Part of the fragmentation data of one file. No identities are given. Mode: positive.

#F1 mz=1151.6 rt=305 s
ms2 = {
    980.5: 100,
    810.4: 18,
    981.5: 14,
    1132.6: 13,
    679.3: 13,
    472.4: 11,
    979.4: 10,
    1133.5: 9,
    1075.5: 7,
    471.3: 6,
    661.4: 6,
    680.5: 5,
    809.4: 4
}

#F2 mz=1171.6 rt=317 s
ms2 = {
    1153.6: 100,
    1001.5: 97,
    831.4: 71,
    1068.5: 67,
    1114.5: 59,
    673.4: 48,
    1096.5: 46,
    1154.6: 39,
    843.4: 36,
    1152.6: 34,
    871.5: 29,
    602.4: 27,
    1106.6: 22,
    888.5: 22,
    813.4: 21,
    630.3: 20,
    1127.6: 19,
    701.4: 19,
    621.4: 18,
    1135.6: 17,
    564.4: 15,
    985.6: 15
}

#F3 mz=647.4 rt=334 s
ms2 = {
    591.3: 100,
    478.3: 54,
    630.3: 54,
    549.2: 37,
    575.4: 29,
    604.4: 26,
    629.3: 23,
    533.3: 20,
    586.4: 17,
    628.3: 17,
    637.8: 15,
    561.5: 14,
    638.6: 14,
    573.4: 14,
    595.1: 13,
    551.4: 12,
    535.4: 10,
    576.4: 10,
    335.2: 10,
    637.2: 10,
    602.3: 9,
    381.3: 9
}

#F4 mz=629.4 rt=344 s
ms2 = {
    620.5: 100,
    611.3: 97,
    612.3: 81,
    619.6: 70,
    610.3: 60,
    557.4: 52,
    558.3: 45,
    470.3: 40,
    458.3: 34,
    585.4: 34,
    613.5: 32,
    564.5: 32,
    556.4: 29,
    607.6: 28,
    571.6: 27,
    501.3: 26,
    614.5: 26,
    460.4: 25,
    472.3: 24,
    457.4: 24,
    586.4: 23,
    471.3: 23
}

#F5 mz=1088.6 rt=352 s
ms2 = {
    1069.5: 100,
    1070.6: 82,
    884.5: 49,
    528.5: 47,
    931.5: 47,
    984.5: 35,
    759.5: 31,
    761.4: 26,
    1030.7: 24,
    1071.6: 21,
    1043.5: 20,
    1012.6: 19,
    760.5: 17,
    932.5: 16,
    643.4: 14,
    866.4: 13,
    1066.3: 12,
    930.7: 12,
    758.5: 11,
    985.5: 11,
    1060.7: 11,
    1065.2: 10
}

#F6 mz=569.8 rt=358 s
ms2 = {
    518.1: 100,
    560.3: 43,
    561.1: 33,
    552.3: 31,
    506.3: 26,
    551.3: 24,
    484.0: 14,
    505.0: 12,
    553.3: 10,
    495.4: 8,
    416.3: 8,
    415.3: 8,
    461.5: 7,
    561.9: 7,
    498.1: 6,
    245.2: 6,
    477.4: 6,
    534.3: 6,
    527.5: 5,
    547.7: 5,
    270.1: 5,
    512.3: 5
}

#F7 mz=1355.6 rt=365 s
ms2 = {
    1336.6: 100,
    1337.6: 66,
    1169.6: 27,
    1311.6: 23,
    1319.7: 22,
    1226.5: 19,
    1251.1: 18,
    1310.5: 15,
    1318.6: 15,
    1324.6: 15,
    1239.6: 15,
    1333.6: 11,
    1192.3: 11,
    1257.3: 11,
    1240.4: 10,
    1339.0: 10,
    1279.7: 10,
    1200.5: 10,
    1292.6: 9,
    1227.5: 8,
    1252.6: 8,
    720.4: 8
}

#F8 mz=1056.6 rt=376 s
ms2 = {
    1037.4: 100,
    1038.5: 83,
    962.4: 52,
    963.1: 47,
    1033.3: 41,
    1025.5: 33,
    990.9: 31,
    1034.3: 28,
    969.1: 26,
    991.9: 21,
    899.5: 16,
    981.9: 15,
    1024.4: 15,
    1039.5: 15,
    919.9: 14,
    954.4: 13,
    1007.7: 13,
    958.6: 13,
    982.5: 12,
    959.7: 12,
    986.5: 12,
    940.5: 12
}

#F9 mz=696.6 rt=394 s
ms2 = {
    678.2: 100,
    687.1: 76,
    632.3: 45,
    612.4: 33,
    679.4: 31,
    651.7: 27,
    674.6: 25,
    669.4: 25,
    583.4: 23,
    613.4: 22,
    670.4: 20,
    687.9: 19,
    549.3: 19,
    602.8: 17,
    611.2: 17,
    659.2: 17,
    454.3: 17,
    625.3: 16,
    660.3: 16,
    647.3: 16,
    680.8: 16,
    514.3: 15
}

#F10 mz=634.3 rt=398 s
ms2 = {
    531.4: 100,
    616.3: 43,
    446.3: 43,
    577.4: 42,
    590.5: 40,
    615.3: 30,
    559.4: 29,
    532.3: 26,
    430.2: 24,
    464.3: 21,
    506.4: 20,
    624.5: 17,
    576.7: 16,
    535.3: 14,
    578.3: 13,
    478.4: 13,
    563.4: 13,
    619.7: 10,
    521.4: 8,
    534.4: 8,
    560.4: 8,
    589.5: 8
}

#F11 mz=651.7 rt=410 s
ms2 = {
    593.3: 100,
    496.3: 53,
    642.5: 50,
    633.3: 46,
    634.3: 40,
    594.1: 36,
    641.8: 31,
    559.2: 25,
    558.3: 22,
    608.3: 14,
    623.3: 12,
    607.3: 11,
    521.4: 10,
    577.4: 8,
    589.4: 8,
    616.5: 8,
    643.5: 7,
    624.4: 7,
    609.5: 6,
    586.6: 6,
    636.6: 6,
    424.2: 6
}

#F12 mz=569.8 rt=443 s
ms2 = {
    518.0: 100,
    560.2: 97,
    551.3: 70,
    552.3: 46,
    399.3: 45,
    270.1: 45,
    560.9: 40,
    415.3: 29,
    484.8: 28,
    561.5: 26,
    505.5: 25,
    504.8: 23,
    553.3: 19,
    534.4: 16,
    383.2: 16,
    506.3: 14,
    483.6: 13,
    456.3: 12,
    496.1: 12,
    512.3: 12,
    497.1: 11,
    546.6: 11
}

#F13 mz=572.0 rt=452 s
ms2 = {
    515.3: 100,
    564.0: 74,
    554.3: 59,
    553.3: 38,
    563.1: 32,
    417.1: 32,
    542.5: 26,
    555.3: 17,
    537.2: 16,
    418.3: 15,
    528.4: 15,
    430.3: 15,
    469.3: 14,
    486.6: 12,
    562.4: 12,
    247.1: 12,
    544.3: 10,
    527.1: 10,
    400.5: 9,
    500.6: 9,
    508.0: 9,
    497.2: 8
}

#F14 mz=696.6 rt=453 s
ms2 = {
    678.3: 100,
    687.0: 87,
    679.4: 71,
    632.5: 32,
    651.5: 32,
    688.1: 30,
    626.4: 30,
    674.2: 29,
    681.6: 28,
    660.6: 27,
    669.4: 25,
    613.3: 25,
    595.1: 24,
    664.0: 23,
    594.1: 23,
    654.3: 22,
    673.0: 21,
    557.5: 19,
    653.4: 19,
    681.0: 18,
    631.9: 17,
    639.2: 16
}

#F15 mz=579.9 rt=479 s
ms2 = {
    486.0: 100,
    570.2: 66,
    571.1: 55,
    561.2: 49,
    562.3: 48,
    493.9: 45,
    375.2: 41,
    514.6: 27,
    527.4: 27,
    485.2: 25,
    515.5: 21,
    541.5: 19,
    567.7: 19,
    535.3: 18,
    495.1: 18,
    563.3: 16,
    480.3: 16,
    522.7: 16,
    446.2: 15,
    466.2: 14,
    564.2: 12,
    486.9: 12
}

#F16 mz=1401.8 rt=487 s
ms2 = {
    1383.6: 100,
    970.5: 90,
    1382.5: 71,
    1357.7: 43,
    1272.5: 32,
    1356.9: 28,
    1370.7: 21,
    1336.8: 20,
    1271.5: 18,
    1116.5: 16,
    1157.6: 16,
    1365.6: 16,
    1364.5: 15,
    1356.0: 15,
    800.4: 14,
    1088.6: 14,
    1371.6: 14,
    1214.6: 12,
    1378.7: 12,
    1372.7: 12,
    1156.6: 12,
    1253.5: 12
}

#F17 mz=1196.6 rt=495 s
ms2 = {
    1177.8: 100,
    1164.8: 71,
    1174.3: 63,
    1173.5: 50,
    1178.6: 50,
    1110.2: 25,
    1165.6: 21,
    1110.8: 14,
    1172.6: 12,
    1158.5: 11,
    1149.4: 11,
    1144.4: 10,
    1120.5: 10,
    1155.8: 9,
    1152.6: 9,
    1171.7: 9,
    1168.7: 8,
    1167.7: 8,
    1132.4: 8,
    1074.2: 8,
    1067.6: 8,
    1131.4: 7
}

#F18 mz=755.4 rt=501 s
ms2 = {
    585.3: 100,
    737.4: 25,
    745.7: 13,
    736.4: 11,
    415.3: 9,
    738.3: 9,
    732.8: 8,
    746.8: 6,
    712.5: 6,
    743.4: 5,
    739.9: 5,
    725.2: 5,
    733.7: 4,
    710.6: 4,
    719.3: 4,
    653.6: 4
}

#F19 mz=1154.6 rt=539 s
ms2 = {
    1090.6: 100,
    1135.7: 78,
    1136.6: 77,
    1004.5: 55,
    1068.6: 34,
    1033.1: 32,
    983.5: 25,
    1090.0: 22,
    1110.5: 18,
    1132.1: 16,
    1137.5: 14,
    1132.8: 14,
    813.4: 13,
    1000.4: 13,
    1126.5: 13,
    1026.5: 13,
    982.5: 13,
    641.4: 13,
    414.2: 13,
    1018.3: 13,
    651.4: 13,
    1039.5: 11
}

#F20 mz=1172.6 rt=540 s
ms2 = {
    1154.5: 100,
    1097.5: 89,
    1153.6: 60,
    1001.5: 51,
    1002.5: 51,
    1069.5: 45,
    986.5: 41,
    673.4: 41,
    831.4: 39,
    832.4: 34,
    1068.5: 28,
    1115.5: 27,
    1096.6: 26,
    871.5: 23,
    843.5: 22,
    814.4: 21,
    1114.5: 21,
    602.4: 20,
    630.3: 19,
    889.4: 19,
    1155.5: 18,
    888.3: 17
}

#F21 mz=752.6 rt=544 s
ms2 = {
    734.3: 100,
    743.0: 47,
    657.6: 42,
    687.8: 42,
    730.2: 33,
    738.1: 27,
    676.0: 25,
    735.3: 22,
    582.5: 18,
    650.2: 16,
    709.6: 16,
    743.8: 15,
    736.3: 15,
    665.6: 15,
    708.5: 15,
    706.4: 15,
    649.0: 14,
    658.7: 14,
    679.4: 14,
    624.3: 14,
    714.3: 13,
    732.5: 13
}

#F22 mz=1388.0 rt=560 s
ms2 = {
    1368.6: 100,
    1369.6: 60,
    1200.7: 27,
    1342.6: 21,
    1358.7: 16,
    1370.6: 14,
    1232.6: 13,
    1351.6: 13,
    1350.6: 13,
    1214.7: 12,
    1062.6: 11,
    1356.6: 10,
    1258.6: 10,
    852.4: 9,
    1343.4: 9,
    876.6: 8,
    1344.7: 8,
    1201.7: 8,
    1086.5: 8,
    1355.3: 8,
    1241.6: 8,
    1357.3: 7
}

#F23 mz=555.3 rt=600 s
ms2 = {
    537.3: 100,
    546.7: 76,
    453.8: 75,
    385.3: 75,
    442.3: 44,
    536.3: 43,
    545.7: 42,
    538.3: 27,
    477.5: 17,
    475.3: 17,
    329.5: 16,
    528.3: 16,
    480.4: 15,
    520.3: 14,
    476.6: 14,
    493.5: 14,
    519.4: 12,
    444.9: 12,
    527.1: 11,
    503.7: 11,
    383.1: 11,
    375.1: 10
}

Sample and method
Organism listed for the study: Data from multiple bacteria
Mass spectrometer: LTQ FT
Preparation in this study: Direct infusion of bacterial extracts or nanoDESI-MS/MS sampling from agar cultures on LTQ FT instrument.
Method: direct infusion of extract, LTQ FT
Project: Molecular networking as a dereplication strategy -Figure 4
